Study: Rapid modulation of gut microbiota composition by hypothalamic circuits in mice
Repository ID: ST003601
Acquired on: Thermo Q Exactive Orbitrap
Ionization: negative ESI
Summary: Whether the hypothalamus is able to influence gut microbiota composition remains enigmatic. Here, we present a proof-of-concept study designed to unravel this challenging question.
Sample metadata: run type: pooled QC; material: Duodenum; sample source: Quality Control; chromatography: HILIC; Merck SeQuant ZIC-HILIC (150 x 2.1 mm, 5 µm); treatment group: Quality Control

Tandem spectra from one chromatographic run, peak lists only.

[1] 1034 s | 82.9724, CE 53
Product m/z|rel. int.
69.5979|100
58.8237|90
55.3975|81
59.2665|81
51.9971|75

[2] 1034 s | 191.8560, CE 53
Product m/z|rel. int.
61.9882|100
145.8635|31
91.9923|18
163.8739|17
184.0752|16
135.8911|16
145.9878|15
70.0471|14

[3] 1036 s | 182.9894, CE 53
Product m/z|rel. int.
68.9958|100
112.9871|26

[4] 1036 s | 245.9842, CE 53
Product m/z|rel. int.
61.9884|100

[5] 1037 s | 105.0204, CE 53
Product m/z|rel. int.
59.0137|100
91.9907|10
72.0604|9
60.9122|9
53.0369|8

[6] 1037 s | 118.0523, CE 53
Product m/z|rel. int.
74.0251|100
72.0093|74
86.0377|47
52.1251|38

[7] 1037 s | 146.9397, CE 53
Product m/z|rel. int.
61.9884|100

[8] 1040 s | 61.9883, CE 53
Product m/z|rel. int.
61.9883|100

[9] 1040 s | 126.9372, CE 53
Product m/z|rel. int.
82.9466|100
102.3286|5
53.5827|5
57.4059|5
55.3670|5
72.2862|5
60.2090|5
55.8515|5
52.7812|4

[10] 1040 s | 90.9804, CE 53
Product m/z|rel. int.
81.7119|100
83.7149|97
65.8934|92
60.7345|91
63.6377|85
57.8430|83

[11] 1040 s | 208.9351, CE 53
Product m/z|rel. int.
68.9960|100
146.9881|98
100.1872|89
61.4619|81
79.8597|79
68.6803|75
58.9049|74

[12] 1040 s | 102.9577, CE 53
Product m/z|rel. int.
91.9900|100
50.8936|96
59.6747|90
52.4062|81
82.8652|77
51.3584|71
66.3766|71
63.0837|64

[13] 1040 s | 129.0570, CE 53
Product m/z|rel. int.
84.9437|100
91.9919|21
116.8058|12
76.0287|12
60.2831|10

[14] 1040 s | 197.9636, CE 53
Product m/z|rel. int.
61.9883|100
68.9959|21
123.3980|8
62.8533|7
76.7444|7
55.4088|6
74.7780|6

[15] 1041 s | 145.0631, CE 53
Product m/z|rel. int.
139.4550|100
91.9922|96
117.1625|77
97.1994|77
56.0680|66
63.7477|64

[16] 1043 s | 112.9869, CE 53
Product m/z|rel. int.
68.9959|100
112.9868|3

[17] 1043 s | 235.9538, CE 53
Product m/z|rel. int.
61.9883|100
191.4333|2
65.8857|2
56.4099|2

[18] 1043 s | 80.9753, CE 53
Product m/z|rel. int.
67.6659|100

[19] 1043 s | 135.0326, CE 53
Product m/z|rel. int.
92.0263|100
135.0328|89
65.0145|49
89.0250|21
66.0097|17

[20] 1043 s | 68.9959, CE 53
Product m/z|rel. int.
64.6556|100
56.2996|89

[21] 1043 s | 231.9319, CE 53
Product m/z|rel. int.
61.9884|100
99.9268|92
76.0316|29
55.9461|27

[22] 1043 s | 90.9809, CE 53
Product m/z|rel. int.
61.5160|100
58.9074|94
75.0773|92

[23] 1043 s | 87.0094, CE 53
Product m/z|rel. int.
72.6014|100
67.5378|97
57.7866|86
51.2772|81
56.9366|80

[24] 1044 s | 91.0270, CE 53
Product m/z|rel. int.
62.1696|100
52.6565|100
56.6912|84

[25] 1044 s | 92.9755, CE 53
Product m/z|rel. int.
65.0148|100
64.3605|80
79.7859|75
70.6161|69
62.2960|67
53.2493|60
51.1806|56

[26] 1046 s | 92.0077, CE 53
Product m/z|rel. int.
78.5379|100
59.0605|91
62.4267|89

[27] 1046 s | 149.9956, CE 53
Product m/z|rel. int.
149.9956|100
82.1333|59
80.6662|55
52.3859|54

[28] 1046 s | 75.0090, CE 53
Product m/z|rel. int.
75.0091|100
51.1900|6

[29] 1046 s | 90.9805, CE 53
Product m/z|rel. int.
58.2767|100
81.0832|99
60.3991|99

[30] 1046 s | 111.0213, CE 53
Product m/z|rel. int.
111.0214|100
78.9593|84
62.3348|34
56.9231|33
66.5144|32
56.2063|31

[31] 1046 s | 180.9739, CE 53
Product m/z|rel. int.
92.9210|100
56.7029|74
80.2259|71
90.3425|69
88.3464|67
89.5190|66
68.5529|60
56.4903|59
77.8082|58
58.4323|58
57.9514|57

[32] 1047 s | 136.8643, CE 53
Product m/z|rel. int.
136.8643|100
91.9909|42
93.0356|39
77.6042|25

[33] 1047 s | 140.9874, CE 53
Product m/z|rel. int.
91.9913|100
104.8459|55
119.0272|48
68.9543|45

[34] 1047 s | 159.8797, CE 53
Product m/z|rel. int.
61.9884|100
141.8699|23
159.8798|18
54.9275|8

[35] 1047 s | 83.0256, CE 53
Product m/z|rel. int.
83.0256|100
61.4775|18
65.9548|16
60.5606|15

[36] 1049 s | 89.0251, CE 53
Product m/z|rel. int.
89.0251|100
87.0098|3
51.3674|3
71.0140|2
71.5100|2
57.2062|2

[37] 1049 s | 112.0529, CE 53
Product m/z|rel. int.
112.0531|100
109.6030|6
68.9960|6
59.7057|4
50.2598|4

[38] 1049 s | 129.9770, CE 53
Product m/z|rel. int.
61.9884|100
71.3676|3
102.2843|2

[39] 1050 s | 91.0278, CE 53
Product m/z|rel. int.
84.7091|100
52.9578|87
54.2199|85
63.1712|81

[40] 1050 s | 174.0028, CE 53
Product m/z|rel. int.
61.9882|100
149.0635|12
147.4910|11
104.0756|11
52.8352|10
107.4453|10
138.2351|10
165.7641|10
